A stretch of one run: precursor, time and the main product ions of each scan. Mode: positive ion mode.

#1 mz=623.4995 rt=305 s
strong [> 20 %]: 623.504 | weak [≤ 20 %]: 59.063 / 123.087 / 135.115 / 293.214 / 328.074 / 337.270 / 339.285 / 367.256 / 399.148 / 447.355 / 455.198 / 455.211 / 567.313 / 567.326 / 605.456 / 605.491 / 606.379

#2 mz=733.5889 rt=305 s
strong [> 20 %]: 184.070 / 301.139 / 455.307 / 548.470 / 592.512 / 616.167 / 675.546 | weak [≤ 20 %]: 264.267 / 311.244 / 313.270 / 455.337 / 519.475 / 547.470 / 547.491 / 548.494 / 561.480 / 561.506 / 592.488 / 592.528 / 675.592 / 698.423 / 715.491 / 715.553 / 716.503 / 716.543

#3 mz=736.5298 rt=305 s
strong [> 20 %]: 678.507 | weak [≤ 20 %]: 184.073

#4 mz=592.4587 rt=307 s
strong [> 20 %]: 592.458 | weak [≤ 20 %]: 59.062 / 88.075 / 149.096 / 189.094 / 235.094 / 276.161 / 278.176 / 304.157 / 322.166 / 340.183 / 457.295 / 512.421 / 518.389 / 534.340 / 534.364 / 536.458 / 536.494 / 557.320 / 557.376 / 557.411 / 574.516

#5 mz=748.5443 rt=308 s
strong [> 20 %]: 311.258 / 312.262 / 339.289 / 340.292 / 748.542 | weak [≤ 20 %]: 184.073 / 265.243 / 313.274 / 314.270 / 314.288 / 337.283 / 338.274 / 341.109 / 341.307 / 359.242 / 359.266 / 385.267 / 390.274 / 457.281 / 470.338 / 496.340 / 519.468 / 519.492 / 520.470 / 520.496 / 563.497 / 576.512 / 607.506 / 671.393 / 690.515 / 690.532 / 690.582 / 712.490 / 712.528 / 730.514 / 730.550

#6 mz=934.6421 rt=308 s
strong [> 20 %]: 749.429 / 934.638 | weak [≤ 20 %]: 415.176 / 471.239 / 527.297 / 544.488 / 563.226 / 581.240 / 583.364 / 619.299 / 637.302 / 639.430 / 675.359 / 693.357 / 731.415 / 787.482 / 787.520 / 805.488 / 843.527 / 843.574 / 861.535 / 861.561 / 899.618 / 917.592 / 917.617 / 917.645

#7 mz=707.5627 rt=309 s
strong [> 20 %]: 707.561 | weak [≤ 20 %]: 184.075 / 185.076 / 254.246 / 254.260 / 282.270 / 317.106 / 336.328 / 429.237 / 494.496 / 500.482 / 518.489 / 519.489 / 520.494 / 521.473 / 522.464 / 523.482 / 524.502 / 566.521 / 648.495 / 690.538 / 701.603

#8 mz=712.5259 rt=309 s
strong [> 20 %]: 184.073 / 523.472 / 712.526 | weak [≤ 20 %]: 695.487 / 701.553

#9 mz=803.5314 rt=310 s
strong [> 20 %]: 339.287 / 413.265 / 803.531 | weak [≤ 20 %]: 184.075 / 293.230 / 301.142 / 311.259 / 311.271 / 312.263 / 363.285 / 378.308 / 385.272 / 417.241 / 475.284 / 519.473 / 519.498 / 520.491 / 620.566 / 702.545 / 743.487 / 744.447 / 785.512 / 785.568 / 785.606 / 785.622 / 786.525

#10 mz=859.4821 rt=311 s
strong [> 20 %]: 859.478 | weak [≤ 20 %]: 184.068 / 339.291 / 413.262 / 457.190 / 469.303 / 469.324 / 475.210 / 503.189 / 519.490 / 520.487 / 520.517 / 521.206 / 521.489 / 577.513 / 599.514 / 674.529 / 799.517 / 800.545 / 801.569 / 801.594 / 801.626 / 801.649

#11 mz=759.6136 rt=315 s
strong [> 20 %]: 184.073 / 701.556 | weak [≤ 20 %]: 313.276 / 340.293 / 574.494 / 618.513 / 618.536 / 741.553

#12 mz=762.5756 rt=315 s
strong [> 20 %]: 704.524 / 762.576 | weak [≤ 20 %]: 184.073 / 577.521

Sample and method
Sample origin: Mus musculus
Method: QTOF positive mode
Genotype: wild type
Material: macrophages
Treatment: adipocyte conditioned medium, palmitate + oleate
Data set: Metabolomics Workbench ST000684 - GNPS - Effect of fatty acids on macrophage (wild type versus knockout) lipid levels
